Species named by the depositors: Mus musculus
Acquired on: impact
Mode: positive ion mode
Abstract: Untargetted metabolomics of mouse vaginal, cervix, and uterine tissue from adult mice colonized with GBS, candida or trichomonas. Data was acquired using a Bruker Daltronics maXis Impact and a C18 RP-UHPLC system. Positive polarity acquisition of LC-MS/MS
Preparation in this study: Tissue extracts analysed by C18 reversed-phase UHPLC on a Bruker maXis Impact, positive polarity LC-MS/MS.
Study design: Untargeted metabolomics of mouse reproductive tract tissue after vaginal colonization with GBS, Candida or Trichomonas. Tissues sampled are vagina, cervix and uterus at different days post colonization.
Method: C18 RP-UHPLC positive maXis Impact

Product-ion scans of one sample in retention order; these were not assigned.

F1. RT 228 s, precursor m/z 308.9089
290.8967 <2%>
286.9349 <4%>
269.9236 <3%>
245.1037 <14%>
230.0824 <5%>
218.0226 <10%>
173.0583 <5%>
157.0795 <3%>
156.0782 <100%>
156.0125 <37%>
155.0692 <9%>
154.0623 <15%>
141.0528 <3%>
127.0501 <4%>
125.0578 <4%>
110.0598 <4%>
108.0448 <39%>
93.0567 <2%>
92.0500 <19%>
80.0505 <3%>

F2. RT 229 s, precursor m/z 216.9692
215.0853 <7%>
215.0228 <10%>
214.0852 <52%>
214.0445 <6%>
213.0777 <18%>
213.0409 <8%>
212.0354 <100%>
204.0361 <7%>
202.0328 <18%>
198.0172 <23%>
197.0126 <10%>
194.9472 <9%>
194.0239 <22%>
191.9427 <5%>
180.0111 <22%>
172.0871 <21%>
172.0501 <5%>
170.0526 <63%>
161.9951 <6%>
161.0497 <37%>
156.0122 <35%>
155.0138 <6%>
141.0350 <5%>
140.0173 <14%>
134.0474 <9%>
131.0612 <16%>
120.0825 <5%>
120.0560 <7%>
113.9858 <5%>
108.0445 <87%>
107.0618 <10%>
93.0559 <17%>
92.0502 <36%>
88.9930 <10%>
80.0489 <7%>

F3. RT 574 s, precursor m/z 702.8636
605.5408 <6%>
362.9289 <23%>
312.2979 <7%>
294.9395 <5%>
226.9536 <100%>
184.0732 <7%>
158.9647 <19%>

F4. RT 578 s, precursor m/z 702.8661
430.9165 <7%>
362.9290 <14%>
294.9400 <7%>
227.9612 <8%>
226.9531 <100%>
184.0782 <4%>
158.9628 <22%>
90.9765 <18%>

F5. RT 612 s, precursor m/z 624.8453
623.0320 <15%>
622.0290 <100%>
558.0169 <3%>
540.0068 <11%>
477.9898 <4%>
475.9964 <3%>
455.9864 <2%>
226.9538 <3%>
216.9244 <2%>
158.9659 <2%>

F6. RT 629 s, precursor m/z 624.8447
623.0327 <15%>
622.0291 <100%>
558.0172 <3%>
540.0065 <10%>
477.9894 <4%>
475.9956 <2%>
226.9528 <5%>
216.9240 <4%>
158.9643 <3%>

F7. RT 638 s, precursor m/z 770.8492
767.5331 <3%>
430.9124 <17%>
362.9287 <20%>
294.9393 <8%>
265.9637 <11%>
226.9530 <100%>
216.9238 <3%>
197.9758 <4%>
158.9648 <20%>
90.9767 <7%>

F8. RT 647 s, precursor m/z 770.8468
498.9006 <3%>
430.9162 <9%>
362.9274 <20%>
294.9430 <8%>
265.9620 <6%>
227.9530 <3%>
226.9525 <100%>
158.9650 <21%>
90.9766 <5%>

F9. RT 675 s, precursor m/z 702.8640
430.9162 <4%>
362.9266 <16%>
294.9398 <5%>
265.9633 <3%>
227.9559 <2%>
226.9529 <100%>
158.9655 <22%>
129.9881 <5%>
90.9773 <8%>

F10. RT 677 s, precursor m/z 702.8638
430.9133 <3%>
362.9272 <11%>
294.9387 <5%>
265.9659 <6%>
227.9560 <4%>
226.9526 <100%>
158.9655 <26%>
90.9777 <8%>

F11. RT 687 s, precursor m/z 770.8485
498.9090 <2%>
430.9141 <16%>
363.9319 <2%>
362.9249 <26%>
294.9423 <8%>
265.9633 <4%>
227.9513 <3%>
226.9533 <100%>
158.9655 <18%>
129.9918 <2%>
90.9764 <3%>

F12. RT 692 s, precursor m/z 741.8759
469.9198 <5%>
401.9404 <12%>
362.9249 <13%>
333.9516 <8%>
294.9378 <6%>
266.9680 <9%>
265.9627 <94%>
226.9523 <100%>
198.9571 <5%>
197.9766 <12%>
158.9660 <18%>
129.9887 <21%>

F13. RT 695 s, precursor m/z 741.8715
469.9207 <8%>
430.9135 <7%>
401.9341 <13%>
362.9279 <12%>
333.9519 <7%>
294.9417 <5%>
266.9597 <5%>
265.9635 <93%>
226.9528 <100%>
200.9518 <8%>
197.9776 <11%>
158.9666 <23%>
129.9882 <21%>
90.9785 <14%>

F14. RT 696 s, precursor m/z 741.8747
469.9220 <7%>
430.9237 <5%>
401.9398 <14%>
362.9230 <12%>
333.9536 <7%>
266.9681 <7%>
265.9626 <100%>
228.9585 <6%>
226.9522 <100%>
200.9498 <6%>
197.9763 <12%>
158.9645 <25%>
129.9880 <26%>
90.9775 <15%>

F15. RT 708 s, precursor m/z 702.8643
430.9136 <4%>
362.9272 <11%>
294.9400 <7%>
265.9634 <5%>
227.9572 <5%>
226.9531 <100%>
158.9652 <21%>
129.9916 <2%>
90.9762 <6%>

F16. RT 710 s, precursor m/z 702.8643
430.9146 <5%>
362.9270 <15%>
294.9399 <4%>
265.9633 <4%>
227.9565 <4%>
226.9528 <100%>
158.9655 <25%>
129.9874 <2%>
90.9771 <7%>

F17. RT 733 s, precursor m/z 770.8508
430.9160 <12%>
362.9287 <21%>
294.9391 <4%>
227.9572 <4%>
226.9530 <100%>
158.9650 <14%>
90.9774 <5%>
